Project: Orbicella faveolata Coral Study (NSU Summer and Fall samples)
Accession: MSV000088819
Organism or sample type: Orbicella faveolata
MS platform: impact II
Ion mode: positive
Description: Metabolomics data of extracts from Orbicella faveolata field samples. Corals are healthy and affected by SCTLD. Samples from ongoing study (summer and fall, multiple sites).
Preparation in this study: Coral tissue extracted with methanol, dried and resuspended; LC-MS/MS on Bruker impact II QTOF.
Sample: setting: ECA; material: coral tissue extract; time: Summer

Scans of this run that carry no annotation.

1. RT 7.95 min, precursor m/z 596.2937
86.0965 <100> | 110.0711 <91> | 155.0929 <83> |
217.1337 <9> | 249.1232 <53> | 263.1019 <13> |
277.1180 <46> | 302.1611 <12> | 313.1299 <6> |
376.1861 <5> | 382.1886 <15> | 394.7079 <79> |
399.2141 <77> | 404.1806 <16> | 596.2921 <23>

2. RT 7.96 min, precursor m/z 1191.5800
155.0925 <11> | 277.1190 <8> | 382.1870 <5> |
399.2138 <53> | 1191.5797 <100>

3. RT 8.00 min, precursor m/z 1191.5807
155.0926 <14> | 277.1183 <8> | 382.1886 <6> |
399.2141 <62> | 680.2944 <3> | 1191.5815 <100>

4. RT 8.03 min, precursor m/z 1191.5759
155.0922 <16> | 277.1184 <9> | 382.1878 <5> |
399.2141 <58> | 1191.5797 <100>

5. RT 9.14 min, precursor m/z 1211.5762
169.0970 <4> | 277.1180 <18> | 380.1808 <10> |
474.1880 <35> | 1211.5793 <100>

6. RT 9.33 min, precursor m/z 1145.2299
277.1186 <24> | 380.1823 <9> | 474.1872 <58> |
616.2966 <9> | 1145.2340 <100>

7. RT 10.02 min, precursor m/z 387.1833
105.0698 <100> | 175.0153 <19>

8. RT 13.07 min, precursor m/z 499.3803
86.0957 <4> | 104.1069 <18> | 236.1486 <100> |
361.2728 <11>

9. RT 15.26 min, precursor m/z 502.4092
105.0714 <5> | 236.1500 <100> | 361.2742 <53> |
502.4103 <62>

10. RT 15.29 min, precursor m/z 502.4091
81.0705 <5> | 236.1493 <100> | 361.2741 <56> |
502.4095 <67>

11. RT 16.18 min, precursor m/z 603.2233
471.2183 <4> | 484.1878 <4> | 498.2055 <31> |
527.2080 <22> | 603.2218 <100>

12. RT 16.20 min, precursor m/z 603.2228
482.2085 <4> | 488.2209 <3> | 498.2046 <29> |
527.2086 <23> | 603.2220 <100>

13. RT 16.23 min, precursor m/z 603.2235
444.2328 <4> | 484.1884 <4> | 498.2036 <32> |
527.2061 <23> | 603.2217 <100>

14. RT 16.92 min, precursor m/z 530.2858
103.0393 <12> | 389.2687 <40> | 500.2212 <21> |
515.2435 <100>

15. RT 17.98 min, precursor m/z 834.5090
86.0965 <3> | 111.0439 <4> | 137.0591 <18> |
184.0727 <100> | 249.1846 <16> | 277.1790 <81> |
341.3047 <5> | 617.4775 <8> | 649.5015 <8> |
802.4830 <8> | 834.5095 <36>

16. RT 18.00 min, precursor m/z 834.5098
86.0966 <3> | 111.0437 <3> | 137.0591 <19> |
184.0727 <100> | 203.1783 <4> | 231.1735 <8> |
249.1848 <16> | 277.1793 <88> | 341.3050 <5> |
617.4750 <11> | 649.5013 <10> | 802.4835 <9> |
834.5090 <39>

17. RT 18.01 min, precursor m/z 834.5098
111.0439 <3> | 137.0598 <19> | 184.0734 <100> |
231.1750 <9> | 249.1850 <15> | 277.1800 <88> |
617.4784 <9> | 649.5038 <10> | 802.4843 <9> |
834.5109 <39>

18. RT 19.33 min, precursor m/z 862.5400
86.0960 <3> | 184.0728 <100> | 305.2107 <66> |
645.5081 <10> | 677.5323 <9> | 830.5134 <7> |
862.5416 <37>

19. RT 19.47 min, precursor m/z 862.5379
86.0958 <5> | 137.0598 <19> | 184.0729 <100> |
305.2112 <75> | 645.5080 <11> | 677.5351 <11> |
862.5413 <44>

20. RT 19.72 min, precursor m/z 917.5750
184.0731 <8> | 503.2437 <4> | 552.2726 <7> |
579.2600 <19> | 607.2547 <11> | 639.2800 <24> |
885.5508 <6> | 917.5764 <100>

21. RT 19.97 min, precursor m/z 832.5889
104.1069 <25> | 184.0730 <100> | 786.5486 <5> |
832.5896 <48>

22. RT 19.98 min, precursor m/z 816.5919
104.1069 <54> | 132.1015 <19> | 184.0728 <100> |
798.5837 <3> | 814.5723 <18> | 816.5946 <49>

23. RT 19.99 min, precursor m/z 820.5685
104.1067 <30> | 132.1016 <9> | 184.0727 <100> |
818.5994 <5> | 820.5698 <25>

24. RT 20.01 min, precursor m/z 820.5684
104.1066 <37> | 132.1012 <13> | 184.0727 <100> |
818.6004 <6> | 820.5699 <35>

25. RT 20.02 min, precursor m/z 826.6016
104.1066 <17> | 184.0728 <100> | 823.6360 <7> |
824.6464 <9> | 826.6012 <26>

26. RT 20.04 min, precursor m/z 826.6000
104.1068 <15> | 184.0727 <100> | 823.6355 <5> |
824.6467 <9> | 826.6012 <24>

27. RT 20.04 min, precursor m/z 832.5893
104.1066 <27> | 132.1018 <14> | 184.0730 <100> |
832.5889 <51>

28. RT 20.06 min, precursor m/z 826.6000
86.0963 <5> | 104.1067 <18> | 184.0727 <100> |
823.6361 <6> | 824.6451 <10> | 826.6012 <29>

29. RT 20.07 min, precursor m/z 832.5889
104.1066 <33> | 184.0727 <100> | 276.1416 <3> |
786.5509 <4> | 832.5888 <52>

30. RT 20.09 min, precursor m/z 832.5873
104.1067 <36> | 184.0730 <100> | 706.4845 <4> |
832.5884 <53>
